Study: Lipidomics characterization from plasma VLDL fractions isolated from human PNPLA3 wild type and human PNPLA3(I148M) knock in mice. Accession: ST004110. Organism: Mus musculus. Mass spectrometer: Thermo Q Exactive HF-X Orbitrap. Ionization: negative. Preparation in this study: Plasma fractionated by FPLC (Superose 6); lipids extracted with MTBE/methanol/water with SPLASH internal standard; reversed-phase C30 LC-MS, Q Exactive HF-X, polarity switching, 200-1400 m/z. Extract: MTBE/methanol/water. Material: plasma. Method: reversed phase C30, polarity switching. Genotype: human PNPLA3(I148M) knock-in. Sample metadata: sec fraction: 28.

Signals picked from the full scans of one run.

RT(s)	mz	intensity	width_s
791	508.895	2.3e5	15
791	480.961	2.2e5	11
791	498.785	1.8e5	12
791	503.907	1.8e5	13
791	221.645	1.7e5	8
791	224.982	1.7e5	13
791	209.154	1.7e5	11
791	238.008	1.6e5	5
791	352.854	1.4e5	6
791	362.876	1.3e5	19
791	570.825	1.0e5	13
791	537.868	9.4e4	8
791	207.150	9.4e4	12
791	496.851	9.1e4	12
791	485.162	8.9e4	36
791	622.797	8.0e4	6
791	249.220	8.0e4	6
792	737.582	2.6e5	11
792	1021.527	2.6e5	10
792	542.856	2.3e5	10
792	469.946	1.1e5	13
792	544.853	1.1e5	8
792	526.817	9.8e4	13
792	1089.512	9.7e4	9
792	428.964	8.9e4	24
792	237.076	8.4e4	42
793	499.436	1.7e5	18
793	838.589	1.6e5	5
793	472.911	1.6e5	14
793	530.935	1.4e5	12
793	566.893	1.3e5	13
793	242.177	1.2e5	65
793	236.930	1.1e5	27
793	521.916	8.7e4	11
794	472.936	3.3e5	15
794	253.145	2.5e5	18
794	556.871	2.2e5	15
794	794.634	2.1e5	12
794	911.568	2.1e5	8
794	248.730	1.7e5	13
794	555.499	1.3e5	14
794	539.865	1.1e5	10
794	542.831	1.1e5	13
794	219.098	9.5e4	19
794	778.638	8.3e4	15
795	534.931	1.5e5	52
795	964.552	1.1e5	13
795	385.135	9.8e4	24
795	372.127	9.0e4	61
795	471.146	8.5e4	17
795	331.113	8.3e4	14
796	555.877	9.1e4	12
796	852.965	8.1e4	18
796	837.587	3.7e5	14
796	584.907	2.6e5	55
796	443.151	1.7e5	18
796	814.502	1.6e5	6
796	768.555	1.3e5	6
796	540.924	1.0e5	71
796	920.566	9.4e4	11
797	590.898	1.2e5	16
798	570.891	3.3e5	50
798	586.904	3.1e5	49
798	764.525	8.8e4	7
799	604.852	2.4e5	51
799	610.843	1.1e5	26
800	620.865	2.8e5	53
800	656.823	1.4e5	44
800	582.909	1.2e5	34
801	922.580	9.5e4	11
801	642.808	8.4e4	34
802	552.943	1.3e5	27
802	249.964	1.2e5	5
802	576.883	1.0e5	37
802	616.871	7.9e4	23
803	249.002	3.1e5	4
803	248.949	2.8e5	5
803	929.540	1.5e5	7
803	507.208	1.3e5	10
803	776.525	1.2e5	8
803	638.813	9.0e4	15
803	554.940	8.3e4	49
803	248.941	3.0e5	6
803	622.862	2.0e5	71
803	224.983	1.1e5	5
803	398.887	8.1e4	28
803	249.215	8.0e4	13
804	249.010	1.3e5	4
804	624.859	1.2e5	45
805	263.985	1.6e5	39
805	378.919	1.4e5	21
805	311.169	9.7e4	37
806	316.948	2.4e5	5
806	249.964	1.4e5	5
806	446.907	1.0e5	10
806	249.014	9.5e4	8
807	851.631	2.0e5	11
807	249.117	9.5e4	22
808	606.849	2.5e5	48
808	224.979	1.3e5	25
